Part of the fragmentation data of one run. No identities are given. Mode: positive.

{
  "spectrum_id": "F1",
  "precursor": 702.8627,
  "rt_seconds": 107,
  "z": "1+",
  "ions": [[90.9771, 769], [158.9641, 1367], [226.9513, 10000], [294.9384, 515], [362.9259, 1859], [430.9132, 540]]
}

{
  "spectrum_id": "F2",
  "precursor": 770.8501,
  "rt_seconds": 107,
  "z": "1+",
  "ions": [[90.9771, 771], [158.9641, 1488], [226.9512, 10000], [294.9387, 702], [362.9259, 2571], [430.9133, 1228]]
}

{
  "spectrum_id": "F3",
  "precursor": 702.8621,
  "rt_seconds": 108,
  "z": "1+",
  "ions": [[90.9769, 517], [158.9641, 1006], [226.9512, 10000], [235.2697, 101], [294.9387, 535], [304.8918, 103], [362.8837, 184], [362.9258, 2224], [430.9140, 401]]
}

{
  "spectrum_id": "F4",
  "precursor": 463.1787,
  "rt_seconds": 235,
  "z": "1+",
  "ions": [[266.0754, 106], [287.0551, 2800], [403.1573, 10000], [463.1785, 8613]]
}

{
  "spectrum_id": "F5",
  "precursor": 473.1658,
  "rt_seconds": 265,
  "ions": [[73.0052, 134], [151.0001, 834], [181.0106, 1457], [199.0210, 509], [251.0892, 743], [381.1135, 222], [398.1327, 553], [409.1101, 10000], [409.6875, 152], [441.1360, 1039]]
}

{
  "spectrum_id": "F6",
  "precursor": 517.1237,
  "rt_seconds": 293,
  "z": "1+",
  "ions": [[163.0385, 626], [267.0540, 688], [295.0479, 699], [303.0383, 598], [309.0646, 10000], [327.0745, 4128], [429.1049, 459], [471.1176, 1954], [489.1267, 884], [517.1219, 872]]
}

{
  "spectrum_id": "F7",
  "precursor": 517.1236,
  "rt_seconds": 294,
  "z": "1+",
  "ions": [[163.0388, 2428], [267.0527, 495], [277.0395, 363], [295.0481, 620], [303.0386, 708], [309.0643, 10000], [327.0747, 4177], [369.0867, 405], [471.1149, 1847], [489.1274, 684]]
}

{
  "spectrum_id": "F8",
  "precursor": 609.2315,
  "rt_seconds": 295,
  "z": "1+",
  "ions": [[176.0435, 519], [234.9605, 426], [277.1058, 963], [324.0962, 1396], [335.2771, 1218], [335.3218, 779], [335.3556, 678], [355.1148, 10000], [577.6237, 456], [609.2294, 3281]]
}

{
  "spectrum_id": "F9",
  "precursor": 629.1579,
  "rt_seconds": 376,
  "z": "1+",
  "ions": [[190.9535, 711], [243.0911, 873], [257.2368, 708], [323.0500, 1146], [365.0539, 933], [369.1213, 1285], [431.0697, 2549], [449.0777, 3831], [467.0887, 1209], [629.1582, 10000]]
}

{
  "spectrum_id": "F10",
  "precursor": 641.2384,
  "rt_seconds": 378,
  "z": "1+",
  "ions": [[137.0598, 10000], [271.0965, 1487], [297.1139, 600], [335.1283, 436], [353.1402, 441], [455.1469, 492], [550.1591, 728], [593.2094, 449], [605.2081, 724], [623.2252, 519]]
}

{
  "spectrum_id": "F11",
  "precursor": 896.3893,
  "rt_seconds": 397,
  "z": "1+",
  "ions": [[114.0008, 478], [232.7799, 410], [261.0361, 674], [271.7818, 473], [280.2634, 1213], [298.2738, 10000], [424.6709, 582], [558.3038, 1617], [734.3322, 1354]]
}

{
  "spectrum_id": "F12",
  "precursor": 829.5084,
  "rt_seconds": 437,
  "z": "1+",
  "ions": [[82.9319, 659], [96.0122, 594], [128.1520, 529], [228.2589, 575], [251.2157, 768], [299.2526, 580], [535.2877, 3643], [746.3846, 1088], [804.9094, 681], [829.5078, 10000]]
}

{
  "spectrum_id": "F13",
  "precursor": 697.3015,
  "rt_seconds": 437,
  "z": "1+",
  "ions": [[137.0597, 10000], [151.0756, 882], [271.0964, 1792], [455.1496, 1072], [550.1603, 2499], [563.1706, 862], [568.1763, 801], [593.2194, 1075], [605.2168, 2089], [623.2308, 2300]]
}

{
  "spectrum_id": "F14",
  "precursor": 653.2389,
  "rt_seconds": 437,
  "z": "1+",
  "ions": [[137.0596, 10000], [271.0945, 986], [283.0968, 2747], [455.1481, 1048], [467.1478, 1522], [481.1643, 1139], [493.1641, 880], [635.2328, 3433], [635.3267, 870], [653.2366, 936]]
}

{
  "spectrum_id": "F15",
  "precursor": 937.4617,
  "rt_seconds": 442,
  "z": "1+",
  "ions": [[119.0062, 627], [119.8749, 681], [438.2496, 815], [746.2372, 1243], [775.4062, 1005], [937.4601, 10000]]
}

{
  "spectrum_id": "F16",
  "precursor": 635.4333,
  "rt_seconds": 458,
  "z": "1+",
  "ions": [[131.1066, 637], [163.0726, 2252], [177.0882, 10000], [179.1038, 2888], [193.1194, 3201], [207.0988, 4783], [209.1145, 847], [223.1300, 8223], [239.1246, 1708], [253.1404, 3728]]
}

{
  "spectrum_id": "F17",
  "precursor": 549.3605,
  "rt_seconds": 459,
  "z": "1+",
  "ions": [[163.0726, 3569], [177.0882, 10000], [179.1039, 1146], [193.1199, 984], [207.0988, 9492], [223.1301, 4377], [239.1248, 2310], [253.1406, 7065], [269.1353, 1697], [283.1513, 998]]
}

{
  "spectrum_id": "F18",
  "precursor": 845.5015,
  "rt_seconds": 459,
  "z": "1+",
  "ions": [[81.0704, 110], [91.0394, 129], [184.0732, 114], [335.2567, 191], [349.1982, 1948], [519.2924, 2235], [519.3704, 122], [567.2775, 778], [757.4465, 116], [845.5009, 10000]]
}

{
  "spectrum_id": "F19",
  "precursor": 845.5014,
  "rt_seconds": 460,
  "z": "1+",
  "ions": [[91.0394, 96], [184.0733, 124], [335.2564, 169], [349.1983, 1991], [519.2924, 2183], [567.2765, 729], [683.4455, 93], [717.4232, 91], [731.4271, 101], [845.5015, 10000]]
}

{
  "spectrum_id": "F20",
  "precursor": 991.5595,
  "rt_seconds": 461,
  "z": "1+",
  "ions": [[333.1515, 231], [519.2929, 132], [551.2798, 99], [681.3459, 1241], [713.3346, 1006], [746.4155, 96], [829.5077, 321], [865.5470, 85], [893.4743, 100], [991.5584, 10000]]
}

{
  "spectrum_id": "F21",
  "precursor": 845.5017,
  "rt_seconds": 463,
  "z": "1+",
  "ions": [[81.0703, 107], [184.0732, 252], [335.2574, 171], [349.1982, 2075], [519.2927, 1753], [567.2772, 861], [665.6284, 243], [717.4158, 190], [747.7089, 109], [845.5014, 10000]]
}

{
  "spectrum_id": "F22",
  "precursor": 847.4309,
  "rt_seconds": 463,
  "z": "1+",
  "ions": [[170.0724, 1470], [184.0734, 10000], [275.2011, 2036], [291.1941, 1644], [313.2716, 1733], [351.2051, 1428], [379.0774, 1351], [520.2947, 2294], [572.2153, 1608], [587.4667, 2145]]
}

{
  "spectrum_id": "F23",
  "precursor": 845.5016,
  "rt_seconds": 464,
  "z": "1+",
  "ions": [[60.0451, 204], [184.0732, 363], [281.2668, 245], [349.1979, 1142], [519.2928, 1538], [567.2784, 1399], [647.6211, 223], [665.6291, 515], [747.7641, 300], [845.5013, 10000]]
}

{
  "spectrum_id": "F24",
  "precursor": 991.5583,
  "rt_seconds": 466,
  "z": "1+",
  "ions": [[507.2737, 1604], [634.6336, 290], [681.3496, 763], [713.3320, 1180], [747.6994, 360], [747.8221, 478], [845.7838, 297], [893.4914, 439], [926.0248, 341], [991.5568, 10000]]
}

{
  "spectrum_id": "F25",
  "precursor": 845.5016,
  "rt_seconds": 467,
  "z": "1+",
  "ions": [[184.0730, 190], [228.9045, 119], [349.1985, 1257], [380.8838, 107], [439.1960, 120], [516.4803, 127], [519.2930, 1292], [567.2775, 1802], [665.6229, 390], [845.5015, 10000]]
}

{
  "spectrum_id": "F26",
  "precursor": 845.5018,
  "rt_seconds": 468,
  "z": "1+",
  "ions": [[180.8585, 150], [184.0737, 469], [349.1983, 1365], [517.2817, 171], [519.2910, 1050], [567.2782, 1707], [665.6255, 351], [845.5008, 10000]]
}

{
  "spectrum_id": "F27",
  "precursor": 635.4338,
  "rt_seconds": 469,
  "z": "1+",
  "ions": [[163.0727, 2520], [177.0883, 10000], [179.1039, 3242], [193.1196, 3391], [207.0990, 3796], [209.1146, 1219], [223.1301, 7485], [239.1248, 1530], [253.1406, 4490], [255.1564, 648]]
}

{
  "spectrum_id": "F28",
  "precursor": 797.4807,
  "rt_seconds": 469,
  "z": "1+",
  "ions": [[82.9368, 307], [184.0732, 2903], [185.0769, 358], [341.2082, 469], [359.2192, 630], [401.2297, 10000], [419.2397, 4502], [737.4658, 552], [746.4314, 424], [797.4777, 5532]]
}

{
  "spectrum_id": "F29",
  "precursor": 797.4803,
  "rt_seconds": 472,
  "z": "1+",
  "ions": [[184.0733, 1460], [185.0768, 185], [341.2094, 451], [359.2200, 545], [401.2297, 10000], [419.2403, 4116], [475.4041, 146], [737.4564, 543], [747.6016, 272], [797.4811, 4827]]
}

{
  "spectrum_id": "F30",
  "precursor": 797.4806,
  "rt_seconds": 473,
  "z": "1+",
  "ions": [[171.0122, 133], [184.0732, 1016], [341.2085, 474], [359.2178, 526], [401.2297, 10000], [419.2400, 4070], [475.4022, 138], [737.4614, 743], [797.4795, 5498]]
}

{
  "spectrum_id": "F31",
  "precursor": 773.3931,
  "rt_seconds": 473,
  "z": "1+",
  "ions": [[184.0731, 6602], [185.0768, 860], [277.1804, 527], [431.1880, 1006], [497.2707, 535], [545.2573, 4312], [611.4608, 450], [614.4543, 442], [659.3242, 7778], [773.3920, 10000]]
}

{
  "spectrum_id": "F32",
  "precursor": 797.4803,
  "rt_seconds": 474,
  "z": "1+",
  "ions": [[126.1251, 111], [184.0737, 1078], [185.0758, 130], [341.2087, 500], [359.2188, 525], [401.2296, 10000], [419.2401, 4170], [419.2979, 157], [737.4583, 650], [797.4799, 4817]]
}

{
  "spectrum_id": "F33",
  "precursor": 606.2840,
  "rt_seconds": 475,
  "ions": [[459.2174, 1082], [460.2234, 77], [505.2607, 155], [519.2380, 849], [546.2610, 480], [547.2700, 1406], [574.2577, 617], [578.2920, 86], [591.2599, 271], [606.2833, 10000]]
}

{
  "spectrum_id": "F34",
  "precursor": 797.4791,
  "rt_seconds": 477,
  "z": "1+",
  "ions": [[184.0735, 2827], [341.2070, 359], [359.2203, 586], [401.2296, 10000], [419.2404, 3701], [737.4531, 453], [746.3809, 321], [752.6021, 365], [781.0807, 358], [797.4814, 4644]]
}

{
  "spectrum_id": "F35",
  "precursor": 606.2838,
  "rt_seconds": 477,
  "ions": [[459.2176, 1124], [460.2258, 75], [505.2624, 185], [519.2380, 813], [531.2371, 80], [546.2608, 526], [547.2701, 1472], [574.2574, 623], [591.2603, 284], [606.2832, 10000]]
}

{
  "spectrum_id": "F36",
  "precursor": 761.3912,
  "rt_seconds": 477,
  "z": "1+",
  "ions": [[71.9648, 236], [184.0733, 10000], [185.0767, 1076], [445.0767, 267], [483.2573, 290], [563.5245, 300], [597.3208, 324], [649.3495, 299], [747.1318, 274], [761.3919, 5879]]
}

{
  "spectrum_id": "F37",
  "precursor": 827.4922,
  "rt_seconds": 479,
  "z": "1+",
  "ions": [[184.0731, 742], [331.1874, 1141], [519.2921, 2006], [549.2623, 629], [650.6621, 510], [670.6672, 659], [726.5972, 547], [746.4103, 713], [811.9147, 558], [827.4902, 10000]]
}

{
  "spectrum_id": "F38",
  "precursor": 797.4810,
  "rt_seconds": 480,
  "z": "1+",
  "ions": [[145.8212, 316], [184.0733, 2423], [185.0767, 434], [341.2069, 443], [359.2204, 518], [401.2301, 10000], [419.2400, 3508], [527.6945, 332], [737.4495, 322], [797.4827, 5806]]
}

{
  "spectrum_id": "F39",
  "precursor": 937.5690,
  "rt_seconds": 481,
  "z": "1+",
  "ions": [[339.2881, 844], [404.1960, 3547], [432.1900, 1556], [460.1883, 865], [492.2125, 9092], [523.2344, 2642], [599.2511, 3892], [609.2340, 923], [627.2449, 10000], [659.2692, 5771]]
}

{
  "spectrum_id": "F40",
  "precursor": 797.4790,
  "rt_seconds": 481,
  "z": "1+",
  "ions": [[184.0730, 2346], [253.8080, 281], [341.2064, 316], [359.2202, 300], [401.2294, 10000], [419.2404, 3115], [489.6928, 300], [519.2905, 840], [737.4629, 326], [797.4844, 5093]]
}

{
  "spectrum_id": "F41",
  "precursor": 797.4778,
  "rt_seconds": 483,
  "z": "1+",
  "ions": [[134.9814, 200], [184.0732, 1926], [185.0755, 234], [341.2094, 314], [359.2209, 236], [401.2295, 10000], [419.2400, 3162], [519.2939, 783], [737.4558, 298], [797.4865, 4150]]
}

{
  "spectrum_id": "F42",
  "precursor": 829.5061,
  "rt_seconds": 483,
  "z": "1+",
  "ions": [[82.9314, 207], [184.0731, 949], [221.2047, 185], [333.2030, 1060], [372.3158, 242], [519.2926, 2209], [535.2855, 252], [551.2810, 915], [715.6803, 201], [829.5052, 10000]]
}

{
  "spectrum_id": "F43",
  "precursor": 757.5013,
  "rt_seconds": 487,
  "ions": [[124.9999, 179], [184.0732, 10000], [185.0768, 1351], [639.4041, 147], [757.4974, 5493]]
}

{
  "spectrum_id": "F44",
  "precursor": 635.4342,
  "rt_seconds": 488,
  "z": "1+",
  "ions": [[131.1069, 690], [163.0726, 2311], [177.0882, 10000], [179.1038, 2969], [193.1194, 3408], [207.0988, 4285], [209.1146, 960], [223.1300, 8076], [239.1249, 1655], [253.1407, 4253]]
}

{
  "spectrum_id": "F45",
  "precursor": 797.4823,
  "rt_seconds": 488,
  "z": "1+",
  "ions": [[109.1016, 125], [121.1017, 124], [184.0730, 609], [335.2582, 206], [341.2088, 296], [359.2192, 301], [401.2296, 10000], [419.2400, 2932], [519.2926, 3975], [737.4622, 269]]
}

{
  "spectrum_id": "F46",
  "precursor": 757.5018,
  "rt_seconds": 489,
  "ions": [[124.9998, 224], [184.0732, 10000], [185.0768, 1328], [639.4048, 244], [757.5003, 8535]]
}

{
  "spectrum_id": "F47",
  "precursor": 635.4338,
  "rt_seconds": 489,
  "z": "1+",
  "ions": [[163.0727, 2267], [177.0882, 10000], [179.1039, 2935], [193.1194, 3208], [207.0988, 4797], [209.1145, 1077], [223.1299, 9043], [239.1248, 1754], [253.1404, 3691], [255.1565, 651]]
}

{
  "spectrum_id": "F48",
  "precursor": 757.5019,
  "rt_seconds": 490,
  "ions": [[125.0000, 210], [184.0732, 10000], [185.0767, 1414], [639.4047, 203], [757.5008, 7202]]
}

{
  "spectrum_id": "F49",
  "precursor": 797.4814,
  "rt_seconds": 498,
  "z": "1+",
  "ions": [[91.0392, 140], [184.0737, 698], [327.1629, 145], [335.2578, 237], [341.2086, 281], [359.2195, 327], [401.2295, 10000], [419.2405, 3743], [519.2926, 4050], [737.4572, 349]]
}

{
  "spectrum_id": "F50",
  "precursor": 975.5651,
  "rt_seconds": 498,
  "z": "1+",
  "ions": [[347.0949, 115], [365.1049, 54], [405.1351, 123], [519.2909, 142], [535.2861, 136], [681.3447, 1658], [697.3398, 1044], [813.5103, 340], [975.5637, 10000]]
}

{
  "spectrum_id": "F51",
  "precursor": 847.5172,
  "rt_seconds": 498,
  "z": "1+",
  "ions": [[184.0732, 263], [308.1589, 230], [349.1979, 2515], [462.4098, 247], [521.3085, 1803], [567.2745, 621], [747.7310, 328], [816.3180, 259], [847.5142, 10000]]
}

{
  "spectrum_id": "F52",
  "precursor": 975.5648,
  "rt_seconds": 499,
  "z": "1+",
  "ions": [[347.0939, 82], [405.1336, 65], [519.2921, 153], [535.2878, 126], [681.3445, 1571], [697.3400, 1003], [813.5120, 352], [975.5637, 10000]]
}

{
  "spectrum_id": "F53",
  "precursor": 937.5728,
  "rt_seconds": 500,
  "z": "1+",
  "ions": [[404.1960, 3330], [432.1924, 1934], [492.2123, 8608], [523.2333, 2278], [599.2493, 3872], [609.2322, 1025], [627.2446, 10000], [659.2706, 6138], [681.3461, 812], [937.5796, 5566]]
}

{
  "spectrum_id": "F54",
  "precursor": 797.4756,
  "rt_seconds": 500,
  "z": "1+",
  "ions": [[184.0732, 771], [341.2076, 237], [359.2177, 251], [401.2295, 10000], [419.2397, 3586], [519.2913, 876], [708.2893, 136], [737.4626, 215], [747.4349, 233], [797.4859, 3752]]
}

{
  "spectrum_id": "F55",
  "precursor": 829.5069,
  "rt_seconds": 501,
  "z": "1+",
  "ions": [[85.0289, 167], [184.0732, 129], [333.2036, 819], [335.2550, 160], [519.2930, 2502], [551.2825, 1322], [662.3975, 111], [743.4339, 204], [812.2734, 110], [829.5058, 10000]]
}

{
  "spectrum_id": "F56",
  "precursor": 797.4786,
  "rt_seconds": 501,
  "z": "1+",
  "ions": [[184.0732, 1031], [341.2093, 229], [359.2192, 228], [401.2297, 10000], [419.2403, 3535], [519.2914, 617], [737.4596, 217], [747.6470, 203], [747.7711, 184], [797.4760, 5054]]
}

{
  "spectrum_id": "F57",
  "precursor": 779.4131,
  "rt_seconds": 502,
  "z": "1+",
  "ions": [[86.0971, 1898], [146.9818, 4807], [184.0735, 1287], [415.0467, 450], [574.4888, 741], [596.4727, 2803], [631.2850, 1952], [717.3571, 2029], [720.4648, 1592], [779.4129, 10000]]
}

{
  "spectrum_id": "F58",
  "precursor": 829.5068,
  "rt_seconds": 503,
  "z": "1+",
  "ions": [[184.0730, 144], [243.0835, 92], [333.2037, 892], [335.2573, 162], [465.2087, 118], [519.2928, 2207], [551.2824, 1033], [667.4525, 87], [743.4347, 439], [829.5062, 10000]]
}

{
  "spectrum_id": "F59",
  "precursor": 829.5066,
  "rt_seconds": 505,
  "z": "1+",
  "ions": [[91.0394, 90], [184.0728, 125], [243.0836, 101], [333.2033, 866], [335.2551, 128], [465.2096, 137], [519.2925, 2388], [551.2828, 1151], [743.4344, 401], [829.5065, 10000]]
}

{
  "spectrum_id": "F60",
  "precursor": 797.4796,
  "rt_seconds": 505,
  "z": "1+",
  "ions": [[184.0737, 1863], [185.0757, 184], [341.2077, 298], [401.2294, 10000], [419.1879, 295], [419.2402, 3538], [484.8513, 179], [737.4535, 273], [746.4290, 264], [797.4782, 3503]]
}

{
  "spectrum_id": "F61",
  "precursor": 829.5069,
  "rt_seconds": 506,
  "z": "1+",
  "ions": [[81.0703, 82], [184.0730, 192], [333.2033, 656], [335.2578, 89], [465.2079, 174], [519.2923, 2015], [551.2827, 1508], [702.4326, 94], [743.4328, 385], [829.5064, 10000]]
}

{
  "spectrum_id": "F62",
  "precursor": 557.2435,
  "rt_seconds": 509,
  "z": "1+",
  "ions": [[85.0768, 659], [170.9581, 641], [379.1218, 942], [397.1684, 1761], [453.1939, 10000], [455.2285, 709], [495.1332, 750], [511.2350, 8584], [511.2945, 875], [557.2441, 1490]]
}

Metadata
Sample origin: Viburnum dentatum
MS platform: Orbitrap Fusion
Material: stem
Setting: botanical garden, adult live plants
Project: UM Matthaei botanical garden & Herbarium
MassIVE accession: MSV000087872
